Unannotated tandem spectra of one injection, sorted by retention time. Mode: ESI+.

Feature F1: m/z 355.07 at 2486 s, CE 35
strong (>30%): 267.01
medium (5-30%): 284.85 339.09 337.08

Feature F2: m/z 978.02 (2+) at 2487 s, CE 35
strong (>30%): 921.82
medium (5-30%): 961.33 1745.03 959.92 960.57 864.83 1746.06 750.53 873.29 863.74 913.76 913.02 587.41 1106.69 1548.88 946.83 950.71 1333.78
weak (<5%): 1368.62 1219.82 474.34 1549.88 1188.66 1220.96 955.87 736.60 1434.84 914.68 1092.74

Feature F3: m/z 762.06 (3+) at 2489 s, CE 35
strong (>30%): 750.34 1069.41 961.50 1060.72 653.48 744.50
medium (5-30%): 596.69 605.97 1070.22 1013.16 662.13 1003.86 962.62 720.13 710.90 1074.59 605.25 1004.77 741.05 890.74 947.39 644.64 956.30 1012.31 743.39 995.46 846.46 647.71 1075.69 1051.61 719.17 834.52 733.75 1052.51 996.23 538.03

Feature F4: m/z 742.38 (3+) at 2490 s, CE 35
strong (>30%): 710.85 730.96 677.53 805.44 878.57 417.29 904.86 1033.03 1120.70 848.58 766.33 1024.89 991.67 840.08 711.62 530.39 934.68 997.32 724.07 702.58 724.79 560.77 896.52 1105.61 678.63
medium (5-30%): 725.66 774.99 666.00 1033.71 646.62 767.00 676.70 589.53 988.87 1177.59 998.23

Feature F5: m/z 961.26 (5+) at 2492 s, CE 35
strong (>30%): 1203.87 1204.51 943.31 1148.46
medium (5-30%): 903.29 702.22 942.15 1144.00 911.16 948.90 944.34 685.29 928.43 846.57 1303.85 746.40 1041.77 1151.12 554.23 667.32 1198.43 945.11 798.35 897.73 912.25 617.55 945.72 899.92 1237.08 571.23 937.05 940.21 1147.85 815.51 1076.62 1172.44

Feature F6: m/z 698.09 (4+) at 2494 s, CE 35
strong (>30%): 922.70 829.18 922.02 764.62 615.18 565.27 679.57 651.64 631.75 947.53 680.50 609.27 1035.63
medium (5-30%): 566.38 852.91 418.29 678.43 688.48 820.08 923.65 834.69 674.42 667.21 811.60 682.29 807.56 567.45 865.84 976.60 810.75 1036.66 676.66 830.44 756.03 653.01 587.27

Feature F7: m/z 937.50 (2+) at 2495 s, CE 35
strong (>30%): 686.54 886.67 919.51 908.52 1296.89 1188.64 988.54 915.12 906.15
medium (5-30%): 1086.83 1170.57 918.63 909.53 920.48 785.47 1152.74 922.16 985.72 865.33 821.69 970.62 1089.60 836.40 578.37 892.49 917.87 893.47 910.62 904.40 1411.93 899.89 916.39 849.83 822.61 676.38 808.34

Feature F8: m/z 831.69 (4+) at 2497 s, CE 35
strong (>30%): 1001.55 818.33 1002.31 758.47 1058.39 818.96 773.03 814.29 759.72 817.09 605.57 760.74 780.28 596.78
medium (5-30%): 1108.86 653.04 1284.52 798.71 882.59 707.69 944.33 1069.82 379.94 816.29 890.70 773.83 1027.55 1009.26 661.72 644.35 797.83 932.67 881.74 781.17 855.69 948.27

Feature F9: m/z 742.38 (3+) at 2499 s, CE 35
strong (>30%): 723.58 724.50 725.56 732.72 677.26 730.98 711.03 766.49 530.42 417.39 560.94 848.50 592.02 1018.88 878.45 839.75 719.80 698.47
medium (5-30%): 1019.77 670.87 1032.73 714.68 775.01 673.80 720.52 896.14 805.49 1182.89 649.44 684.82 1033.34 730.08 646.78 1105.68 991.62 904.90

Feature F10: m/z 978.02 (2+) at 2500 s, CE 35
strong (>30%): 921.84
medium (5-30%): 960.67 1744.96 913.23 1745.92 961.63 750.48 959.83 1106.54 873.08 587.40 1333.81 864.49 1548.88 1434.81 955.75
weak (<5%): 474.39 1219.76 922.77 1188.70 1334.61 863.65 873.72 346.22 751.47 1107.63

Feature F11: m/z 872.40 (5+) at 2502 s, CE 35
strong (>30%): 862.96 854.58 1027.74 1345.74 380.25 853.59 863.62 1346.77 1043.08 1508.83 988.80 1509.87 825.45
medium (5-30%): 793.17 1073.48 685.44 1029.49 839.56 1180.39 855.62 840.21 727.94 993.47 735.80 828.52 1074.39 856.86 954.36 1014.64 1123.26 835.48 1153.27 1028.65 851.22 680.84 794.41

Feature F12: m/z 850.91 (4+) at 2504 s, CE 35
strong (>30%): 784.49 833.42 866.54 872.79 1126.98 961.42
medium (5-30%): 751.70 832.41 932.67 779.21 841.44 806.64 834.73 827.72 785.59 836.99 820.86 722.47 805.48 1308.38 822.10 812.50 718.23 903.57 814.58 839.10 831.65 828.69 1077.87 515.34 777.19 838.16 796.30 778.17 605.35 803.30

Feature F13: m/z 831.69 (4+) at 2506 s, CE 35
strong (>30%): 1001.83 818.79 758.52 816.58 773.30 817.90 759.63 1058.11
medium (5-30%): 798.59 814.00 653.22 944.16 932.52 881.91 772.53 760.72 651.11 379.75 1058.99 780.17 1009.80 1004.24 992.84 1060.45 820.49 1069.58 1027.70 815.75 811.95 1045.66 1240.50 814.74 1284.43 597.08 1109.52 1108.61

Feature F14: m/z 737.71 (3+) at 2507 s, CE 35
strong (>30%): 720.46 1033.38 905.08 710.94 719.31 663.29 726.09 403.18 791.63 766.59 560.74 878.46 848.83 774.95 997.41 516.37 991.66 1120.65 962.19 1024.78 879.36 896.67 988.88
medium (5-30%): 1091.58 664.35 887.88 723.16 728.68 934.61 1074.44 589.69 496.33 989.50 693.55 727.00 895.95

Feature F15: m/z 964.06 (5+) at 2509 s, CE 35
strong (>30%): 1203.84 1204.50 1151.96 903.37
medium (5-30%): 946.50 1308.83 1147.85 1171.93 945.45 746.45 747.23 1241.74 911.35 942.14 1107.91 1168.05 854.45 941.27 1176.73 653.53 1171.29 933.63 1082.96 1076.33 1155.31 1078.53 1061.83
weak (<5%): 938.28 604.31 912.24 1332.20 1206.53 1205.23 554.20 1075.23 902.67

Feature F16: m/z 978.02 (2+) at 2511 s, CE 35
strong (>30%): 921.84
medium (5-30%): 960.75 1744.92 1745.86 750.47 912.82 913.64 961.62 1106.64 959.96 873.06 587.35 956.14 863.62 1333.77 1548.87 864.64
weak (<5%): 1728.28 474.33 1434.83 1219.76 1549.95 1107.63 751.54 1435.84 1368.85 865.64

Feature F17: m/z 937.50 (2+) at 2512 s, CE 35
strong (>30%): 686.48 886.70 919.57 1297.01 1188.71
medium (5-30%): 918.67 908.56 988.47 1170.67 914.97 785.62 909.52 985.71 1086.84 920.58 906.37 578.23 1152.60 970.35 836.70 889.32 905.49 1296.36 891.39 1075.26 1089.49 676.61 901.37 708.45 922.04 864.66 892.83 904.63 865.56 902.70 896.90

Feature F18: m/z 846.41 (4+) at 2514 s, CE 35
strong (>30%): 784.48 861.28 867.32
medium (5-30%): 828.44 1118.74 746.20 785.46 1241.60 1069.29 1300.23 834.27 829.43 1242.37 800.54
weak (<5%): 1147.77 862.54 1301.09 824.73 1009.09 984.48 713.32 1119.76 1047.16 830.56 822.62 883.47 574.64 826.05 819.53 986.79 832.04

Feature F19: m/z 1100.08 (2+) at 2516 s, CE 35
strong (>30%): 729.41 1470.66 1781.85 1040.62 1260.76 1373.77 999.41 1471.75
medium (5-30%): 1085.63 418.39 828.53 1082.32 1868.88 1782.98 826.43 939.53 1586.74 1067.75 998.59 1159.62 1041.74 1261.74 1081.52 1453.81 1374.82 1068.60 1066.94 1142.50 730.43 808.45 1079.64 922.57 1078.47 1764.97 1452.71 1083.06

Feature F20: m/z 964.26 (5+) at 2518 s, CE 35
strong (>30%): 1204.04
medium (5-30%): 1152.08 903.40 946.40 1204.79 1147.43 1308.72 746.66 1172.34 1171.38 911.54 940.91 947.33
weak (<5%): 1180.52 653.26 920.67 1076.58 937.96 942.78 941.90 603.89 1148.24 948.40 538.73 918.38 1270.70 924.51 1108.06 1124.52 1155.00 1130.46 1176.82 802.16 1241.76 945.48 908.12

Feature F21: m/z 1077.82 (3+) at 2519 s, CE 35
strong (>30%): 1194.30 1331.45 1193.58 1249.67
medium (5-30%): 1059.30 1249.01 1387.92 1060.30 1423.51 1257.87 1332.41 1185.25 1207.50 1050.51 846.53 943.77 1145.43 1055.99 1258.61 946.75 1028.71 1024.15 1047.69 1033.87 945.85 1062.24 571.24 971.84 1379.19 828.37 990.35 1052.46 1066.10 1322.14 1388.87 718.32

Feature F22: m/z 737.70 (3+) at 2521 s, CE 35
strong (>30%): 720.38 719.55 1033.19 710.85 702.15 725.70 663.52 728.21 722.26 703.40
medium (5-30%): 708.27 718.84 766.28 715.91 905.01 561.03 1120.68 840.08 1024.58 660.18 677.76 1040.53 991.58 714.81 726.74 878.83 909.88 403.21 779.62 676.59 928.89 841.02 890.76 723.24 601.94 878.22

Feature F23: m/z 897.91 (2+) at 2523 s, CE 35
strong (>30%): 777.48 1000.39 690.40
medium (5-30%): 880.27 447.35 1330.53 1018.41 1003.61 633.41 1348.52 1087.51 774.27 872.57 869.42 1105.47 1144.52 982.39 887.29 759.48
weak (<5%): 1069.43 873.59 884.11 870.92 1162.48 1567.68 778.51 990.42 871.74

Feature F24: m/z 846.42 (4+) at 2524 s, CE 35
strong (>30%): 784.46 828.45 867.21 861.20
medium (5-30%): 827.35 829.63 1118.61 1069.17 1241.69 746.09 815.59 837.11 811.05 800.81 833.84 1046.76 816.61 813.52 1052.10 824.19 835.82 785.63 801.88 814.64 825.77 1147.47 782.76 955.58 759.06 1071.55 617.54 834.53 781.59 944.97 799.94 803.22

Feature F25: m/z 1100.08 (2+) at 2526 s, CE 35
strong (>30%): 729.50 1040.65 1781.79 1470.64 1260.65 999.34 1081.78 1373.60 1159.57 1084.71 418.26
medium (5-30%): 828.43 1471.71 1782.86 1586.86 1067.66 1085.72 939.47 998.52 1082.65 1261.69 1868.94 1041.72 826.37 730.53 1374.60 1078.53 922.49 1083.79 1079.53 1141.61 1033.50 1453.68 1763.91 1371.43 1160.54

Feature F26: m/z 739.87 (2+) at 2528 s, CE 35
strong (>30%): 1071.59 1184.64 722.58 851.49 721.54 460.28 730.23
medium (5-30%): 559.57 1014.62 1304.49 727.89 935.54 720.85 592.81 408.20 359.34 628.12 898.08 294.93 267.06 1002.37 934.60 678.56 464.32 661.19 707.47 465.27 807.53 1001.30 579.38 1048.73 552.62 1161.56 1019.67 600.32 716.68

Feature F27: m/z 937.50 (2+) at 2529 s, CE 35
strong (>30%): 686.46 886.59 1296.82
medium (5-30%): 1170.64 1086.75 988.45 1188.57 919.62 687.49 1297.83 785.73 1189.42 985.73 1152.53 887.61 970.61 909.50 906.46 578.16 920.53 1089.84 788.38 989.73 915.40 889.52 836.49 1171.64 916.95
weak (<5%): 893.70 916.02 871.49 918.87 1187.86 1153.67 921.57 1071.72

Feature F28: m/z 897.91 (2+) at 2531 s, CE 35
strong (>30%): 777.45 1000.38 690.42
medium (5-30%): 880.20 447.31 1018.40 1330.55 1087.41 1003.69 1348.57 633.37 1105.36 774.33 869.49 872.58 887.33 1069.42 982.49 759.46 778.50
weak (<5%): 1144.55 990.41 873.63 870.91 875.24 871.67 824.65 890.55 860.35

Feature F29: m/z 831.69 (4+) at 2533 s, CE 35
strong (>30%): 818.68 1001.60 758.50 1002.37 1058.42
medium (5-30%): 759.79 814.36 772.98 780.31 817.15 944.30 596.72 653.24 1069.70 797.90 773.70 760.80 605.67 816.25 798.68 1004.29 1284.35 948.24 882.75 1000.46 379.75 1008.93 932.58 881.84 1012.70 947.24 815.44 1045.65 1109.44 812.22 1060.36

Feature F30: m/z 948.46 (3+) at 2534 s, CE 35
strong (>30%): 871.70
medium (5-30%): 1307.04 1180.37
weak (<5%): 1122.91 930.76 1073.28

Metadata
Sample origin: Homo sapiens
Acquired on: Thermo LTQ XL
Preparation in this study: Sweat pooled, frozen, lyophilized; SDS-PAGE in 2 gels (175 ug peptides or 2 ug protein), slices excised, in-gel digested, reversed-phase nanoLC-MS/MS (Easy-Spray PepMap) on LTQ XL.
Study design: In-gel proteomic characterization of pooled exercise-induced sweat to deepen coverage of the sweat protein content. Pooled sweat was separated on two SDS-PAGE gels with different loading (peptide-based vs protein-based), and gel slices were analysed.
Treatment: exercise on treadmill
Material: sweat
Fraction: gel slice B
Method: gel loaded with 2ug_Protein
Dataset: The in-gel proteomic characterization of exercise-induced sweat - (part III)
Repository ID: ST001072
